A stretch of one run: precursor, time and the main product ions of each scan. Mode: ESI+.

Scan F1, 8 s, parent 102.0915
major, 33-100%: 60.0427 | moderate, 8-33%: 60.0791

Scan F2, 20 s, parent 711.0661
major, 33-100%: 338.0303 336.0329 444.0297 340.0267 | moderate, 8-33%: 446.0260 499.0260 497.0289 391.0296 285.0294 283.0323 177.0323 442.0325 393.0261 | minor, 0-8%: 179.0292 389.0327 658.0255 605.0248 287.0259 495.0320 552.0271

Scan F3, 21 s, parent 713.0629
major, 33-100%: 338.0505 340.0474 446.0531 499.0563 444.0561 | moderate, 8-33%: 336.0530 448.0498 501.0529 393.0496 713.0650 285.0467 391.0528 497.0586 342.0441 179.0401 287.0434 177.0429 283.0492 660.0625 | minor, 0-8%: 552.0596 607.0588 553.0587

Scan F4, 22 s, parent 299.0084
major, 33-100%: 202.9686 284.9712 | moderate, 8-33%: 135.0015 186.9978 | minor, 0-8%: 299.0074 285.0943 166.9482 112.8972 116.8924 130.9408

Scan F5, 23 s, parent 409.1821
major, 33-100%: 409.1824 | moderate, 8-33%: 365.1566 310.8474 | minor, 0-8%: 114.8923 112.8958 212.8698 136.9406 268.9976 268.8282 308.8502 186.9937 244.9528 283.0679 236.9154 363.9948 210.8717 168.9518

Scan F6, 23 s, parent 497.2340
major, 33-100%: 136.9400 316.9209 497.2349 218.9429 234.9173 | moderate, 8-33%: 453.2086 398.9231 300.9464 332.8951 | minor, 0-8%: 414.8967

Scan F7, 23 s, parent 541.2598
major, 33-100%: 541.2603 | moderate, 8-33%: 497.2326 136.9399 218.9431 316.9196 496.9010 | minor, 0-8%: 234.9180 294.8712 300.9454 278.8994 398.9216 114.8925 376.9351 458.8778 332.8919 442.9070 294.9264 414.8974 284.9726 376.9664 292.8740 459.9046

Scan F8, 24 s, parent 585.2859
major, 33-100%: 585.2864 541.2593 | moderate, 8-33%: 307.0140 | minor, 0-8%: 486.9913 497.2315 316.9188 294.8742 540.8827 389.0111 136.9380 218.9430 278.8986

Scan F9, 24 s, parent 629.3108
major, 33-100%: 585.2800 629.3091 | moderate, 8-33%: 300.9452 464.9510 284.9716 136.9395 541.2593 546.9531 448.9768 218.9433 530.9808 202.9701 | minor, 0-8%: 234.9165 307.0139 382.9498 316.9210 530.8356 332.8922 486.9913 292.8742 236.9150 366.9728

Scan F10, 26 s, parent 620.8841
major, 33-100%: 316.9197 594.8739 496.9010 218.9433 234.9167 136.9398 398.9219 300.9453 | moderate, 8-33%: 332.8948 414.8961 595.3377 292.8727 456.8783 620.8755 480.9280 538.8806 512.8760 497.2316 | minor, 0-8%: 578.9078 522.7484 276.8987 522.9045

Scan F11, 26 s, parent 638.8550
major, 33-100%: 621.2076 621.3900 594.8764 496.8995 316.9201 638.8579 294.8730 292.8764 | moderate, 8-33%: 376.9299 540.9388 458.8852 392.9047 136.9401 218.9423 620.8798 458.9336 276.9055 398.9239 234.9169 440.9084 332.8975 540.8745

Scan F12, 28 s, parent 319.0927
major, 33-100%: 319.0940 | moderate, 8-33%: 138.9378 136.9403 218.9423 | minor, 0-8%: 220.9415 274.9090 300.9421 94.9296 236.9140 301.1582 301.0841 221.0317 233.0362 301.1783 236.9428 237.0585 160.9002 176.8756 301.2166 301.0415 300.9566 202.9728

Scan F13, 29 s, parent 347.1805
major, 33-100%: 347.1854 | moderate, 8-33%: 303.0338 264.9739 | minor, 0-8%: 166.9494 302.0343 172.9925 329.0156 241.0925 287.0379 265.1180 330.2220 265.1392 260.9366 137.0777 233.0698 232.1335 182.9635 156.9912 154.0799 136.9393 302.9770 303.0200

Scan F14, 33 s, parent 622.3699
major, 33-100%: 219.1742 622.3720 | moderate, 8-33%: 453.1678 387.1801 | minor, 0-8%: 486.2835 486.3665

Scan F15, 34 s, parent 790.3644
major, 33-100%: 387.1797 622.3730 404.2063 219.1740 | moderate, 8-33%: 453.1655 454.1727 | minor, 0-8%: 267.1230 437.1949 415.2099 622.4363 432.2338 105.0714 121.0643

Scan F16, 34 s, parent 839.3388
major, 33-100%: 453.1672 | moderate, 8-33%: 425.1363 839.3398

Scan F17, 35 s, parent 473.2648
major, 33-100%: 473.2637 59.0627 | moderate, 8-33%: 460.2679 415.2102 | minor, 0-8%: 135.0796 119.0853 281.1396

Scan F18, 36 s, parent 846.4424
major, 33-100%: 415.2108 432.2374 | moderate, 8-33%: 846.4404 119.0860 281.1388 | minor, 0-8%: 135.0808 397.2005 295.1179

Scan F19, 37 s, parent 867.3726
major, 33-100%: 453.1662 | moderate, 8-33%: 454.5546 454.7214 867.3675 454.8807 454.0591 455.0570 454.4102 454.3799 454.0790 454.2438 | minor, 0-8%: 451.7228

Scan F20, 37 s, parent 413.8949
major, 33-100%: 397.1997 286.1448 | moderate, 8-33%: 201.0530 119.0825 255.1225 | minor, 0-8%: 147.1171 221.1135 209.0821 286.7022 189.0567 397.2412

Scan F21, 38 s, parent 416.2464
major, 33-100%: 119.0863 120.0894 | minor, 0-8%: 135.0803 136.0840

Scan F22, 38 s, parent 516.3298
major, 33-100%: 102.1284 516.3286 | moderate, 8-33%: 416.2154 415.2129 | minor, 0-8%: 297.1299 101.1091 133.0640 431.3151

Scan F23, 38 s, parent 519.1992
major, 33-100%: 437.1934 516.3317 | moderate, 8-33%: 519.1919 415.2109 | minor, 0-8%: 416.2202 453.1664 459.1746 435.8049

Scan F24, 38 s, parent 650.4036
major, 33-100%: 437.1932 650.4065 219.1737 | moderate, 8-33%: 516.3281 415.2096 519.3286 | minor, 0-8%: 119.0854 519.1882 454.1722 453.1653 519.2521 416.2147

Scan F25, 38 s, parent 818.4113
major, 33-100%: 415.2114 432.2382 | moderate, 8-33%: 818.4181 650.4025 387.1831 219.1733 119.0859 404.2065 437.1933 | minor, 0-8%: 281.1370 135.0810

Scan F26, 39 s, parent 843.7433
major, 33-100%: 415.2098 432.2375 | moderate, 8-33%: 387.1816 818.4101 453.1658 650.4102 404.2063 | minor, 0-8%: 281.1366 437.1900 516.3238 119.0855 454.1617

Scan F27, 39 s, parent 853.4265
major, 33-100%: 438.1968 439.1992 437.1931 | minor, 0-8%: 415.2097

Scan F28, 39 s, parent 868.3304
major, 33-100%: 453.1663 454.1705

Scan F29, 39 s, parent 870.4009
major, 33-100%: 455.1698 456.1721 454.1718 | moderate, 8-33%: 453.1678

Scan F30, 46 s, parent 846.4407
major, 33-100%: 415.2118 | moderate, 8-33%: 432.2391 846.4443 119.0859 | minor, 0-8%: 281.1389

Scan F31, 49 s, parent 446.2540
major, 33-100%: 429.2264 119.0848 | moderate, 8-33%: 446.2534 133.1003 135.0795 415.2117 149.0949 428.8918 | minor, 0-8%: 295.1530 281.1381

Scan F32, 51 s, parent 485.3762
major, 33-100%: 417.2199 432.3548 462.2728 450.3649 468.3740 404.3607 414.3450 | moderate, 8-33%: 88.1130 416.2148 485.3728 467.3739 431.3507 421.1730 71.0622 291.2307 390.3474 299.2596 449.3611 440.2203 | minor, 0-8%: 283.1496 292.2365 369.1873

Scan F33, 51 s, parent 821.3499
major, 33-100%: 453.1668 437.1922 407.1819 | moderate, 8-33%: 407.1381

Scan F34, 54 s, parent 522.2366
major, 33-100%: 449.1493 393.0866 | moderate, 8-33%: 522.2380 337.0240 | minor, 0-8%: 453.1672 260.9922

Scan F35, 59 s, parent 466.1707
major, 33-100%: 393.0858 449.1491 337.0244 | moderate, 8-33%: 466.1747 | minor, 0-8%: 315.0988 405.1631 406.1667 133.0637 448.3418 413.3106 449.3585 279.2343 431.3159 431.3509 412.3318 453.1502

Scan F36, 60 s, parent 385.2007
major, 33-100%: 133.0643 | moderate, 8-33%: 251.1281 | minor, 0-8%: 368.2732 130.0480 235.1335 301.1676 119.0846 283.1577 350.2727 332.2701

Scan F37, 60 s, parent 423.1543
major, 33-100%: 423.1574 407.1831 | moderate, 8-33%: 407.1397 | minor, 0-8%: 406.1652 350.1001 407.2814 175.0151 351.0917 346.0291

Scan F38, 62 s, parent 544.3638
major, 33-100%: 542.3246 | moderate, 8-33%: 184.0730 524.3109 | minor, 0-8%: 469.1219 88.1127 525.1853

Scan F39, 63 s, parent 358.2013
major, 33-100%: 321.2390 | moderate, 8-33%: 341.0921 292.9816 358.1987 | minor, 0-8%: 274.9734 313.1437 321.1690 256.9648

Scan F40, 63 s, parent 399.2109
major, 33-100%: 119.0850 321.2377 | moderate, 8-33%: 343.1297 341.0947 292.9846 356.9781 358.1986 338.9693 274.9727 382.2656 235.1498 299.1633 287.0650 135.0800 | minor, 0-8%: 313.1430 175.0625 199.0713 237.1678 358.2303 133.0627 133.1048 381.3105

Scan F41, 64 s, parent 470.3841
major, 33-100%: 468.3066 | moderate, 8-33%: 184.0724 450.2951 389.3398 453.3572 | minor, 0-8%: 435.3459 417.3352 185.0749 186.0773 285.2426 453.3036 470.3810 452.3022

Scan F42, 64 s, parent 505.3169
major, 33-100%: 505.3195 470.3135 | moderate, 8-33%: 468.3092 389.3426 488.3988 452.3031 453.3599 | minor, 0-8%: 435.3549 417.3336 184.0717 470.3868 300.2632 186.0771 185.0725 453.3354 371.3225 299.2575 105.0696 282.2479 450.2967 416.3615 291.2645

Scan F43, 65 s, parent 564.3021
major, 33-100%: 564.3022 | moderate, 8-33%: 505.2277 505.3252 | minor, 0-8%: 519.2391 547.2670 505.3522 399.1760 470.3182 104.1073 511.3797 461.1979 279.1253 146.9800 133.0641 59.0650 119.0837 105.0710 488.4041

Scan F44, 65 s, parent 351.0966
major, 33-100%: 351.0982 149.0244 313.1372 277.0876 319.2253 | moderate, 8-33%: 193.0674 259.0760 313.1216 205.0887 215.1385 119.0859 313.1614 313.1814 313.2563 | minor, 0-8%: 205.0750 133.0634 131.0490 119.1006 197.1292 313.2139 211.0663 159.0815

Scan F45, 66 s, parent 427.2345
major, 33-100%: 313.1190 427.2363 215.1423 386.2108 | moderate, 8-33%: 59.0621 369.1815 173.1334 159.0798 372.3130 386.3297 373.1787 187.1097 219.1353 201.1277 386.3064 | minor, 0-8%: 183.1077 59.0726 344.9998 200.1190 391.3437 281.1825 145.1003

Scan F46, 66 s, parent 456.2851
major, 33-100%: 456.2851 427.2369 156.1380 | moderate, 8-33%: 59.0620 313.1175 427.1447 369.1826 88.1136 421.3335 372.2953 386.2101 421.3213 | minor, 0-8%: 397.1927 439.3387 386.2773 385.3156 279.2308 60.0659 398.2479 263.1266 373.1768 219.1368

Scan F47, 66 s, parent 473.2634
major, 33-100%: 473.2643 59.0621 | moderate, 8-33%: 456.2852 | minor, 0-8%: 449.3533 467.3057 467.3887 431.3466 468.3077 467.3667 331.2624 467.3309 427.2424 291.2284 413.3427 313.1227 467.2306 456.3770 184.0669 396.3546 387.1438

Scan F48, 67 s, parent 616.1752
major, 33-100%: 616.1766 | moderate, 8-33%: 518.3250 528.4101 557.1619 | minor, 0-8%: 511.3887 493.3834 494.3248 371.2289 500.3187 475.3826 498.1490 184.0710 599.4204 599.4479 528.3380 528.3703 345.2987 528.1927 614.2135 429.3703 501.2030 387.2641

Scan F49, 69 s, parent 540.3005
major, 33-100%: 397.2011 540.3056 263.1273 | moderate, 8-33%: 442.2563 481.2333 487.3777 425.3042 | minor, 0-8%: 207.0996 523.3882 505.3896 469.3676 442.3481

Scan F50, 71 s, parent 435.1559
major, 33-100%: 435.1561 419.1813 | moderate, 8-33%: 398.3254 398.2030 | minor, 0-8%: 419.3337 264.1342

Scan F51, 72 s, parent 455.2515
major, 33-100%: 59.0626 455.2537 440.3583 | moderate, 8-33%: 435.1568 423.3336 283.1769 377.3377 | minor, 0-8%: 273.2419 440.3151 419.1825 395.3517 419.3511

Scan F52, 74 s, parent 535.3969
major, 33-100%: 535.3959 339.2495 | moderate, 8-33%: 427.3057 444.3303 315.1787 | minor, 0-8%: 424.3416 500.3807 399.2518 518.2030 444.2546 518.3816 399.2043 517.3826 476.2065 233.1892 476.2390 219.1340 418.3051 165.0898 277.2157 464.3517 299.1568

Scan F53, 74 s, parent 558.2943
major, 33-100%: 558.2930 | moderate, 8-33%: 542.3184 499.2198 483.2458 | minor, 0-8%: 337.2719 162.9548 104.1081 523.4327 525.1688

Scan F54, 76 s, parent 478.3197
major, 33-100%: 478.3203 | moderate, 8-33%: 337.2729 448.3412 | minor, 0-8%: 425.3438 434.2615 449.2767 448.2709 476.7904 446.9142 460.2846 448.3726

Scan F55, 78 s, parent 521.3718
major, 33-100%: 184.0736 503.3324 | moderate, 8-33%: 185.0764 104.1081 | minor, 0-8%: 124.9994 105.1113 519.6838 86.0972

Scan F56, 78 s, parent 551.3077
major, 33-100%: 521.3427 184.0734 | moderate, 8-33%: 503.3305 185.0768 | minor, 0-8%: 338.2765 124.9996 104.1075

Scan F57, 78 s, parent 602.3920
major, 33-100%: 544.3383 520.3376 | moderate, 8-33%: 184.0726 | minor, 0-8%: 602.3916 502.3278 578.3906 526.3271 104.1070 451.1646

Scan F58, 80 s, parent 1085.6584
major, 33-100%: 1085.6515 | moderate, 8-33%: 1061.6523 542.3195 | minor, 0-8%: 566.3200 483.2464 507.2438

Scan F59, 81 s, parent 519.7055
major, 33-100%: 184.0738 | moderate, 8-33%: 502.3294 104.1080 | minor, 0-8%: 124.9998 337.2734 86.0975

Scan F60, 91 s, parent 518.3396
major, 33-100%: 459.2486 | moderate, 8-33%: 313.2737 146.9816 | minor, 0-8%: 104.1076

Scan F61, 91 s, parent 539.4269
major, 33-100%: 520.3387 | moderate, 8-33%: 184.0735 521.4189 503.4082 502.3269 | minor, 0-8%: 539.4302 504.4111 522.4245 461.2520 391.3578

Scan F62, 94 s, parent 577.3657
major, 33-100%: 577.3697 | moderate, 8-33%: 568.3366 509.2618 | minor, 0-8%: 534.2966 575.5247 465.2339

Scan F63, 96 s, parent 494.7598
major, 33-100%: 184.0730 | moderate, 8-33%: 228.9995 435.1581 125.0005 104.1066 | minor, 0-8%: 104.1330 248.2701

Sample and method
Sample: run type: pooled QC
Study: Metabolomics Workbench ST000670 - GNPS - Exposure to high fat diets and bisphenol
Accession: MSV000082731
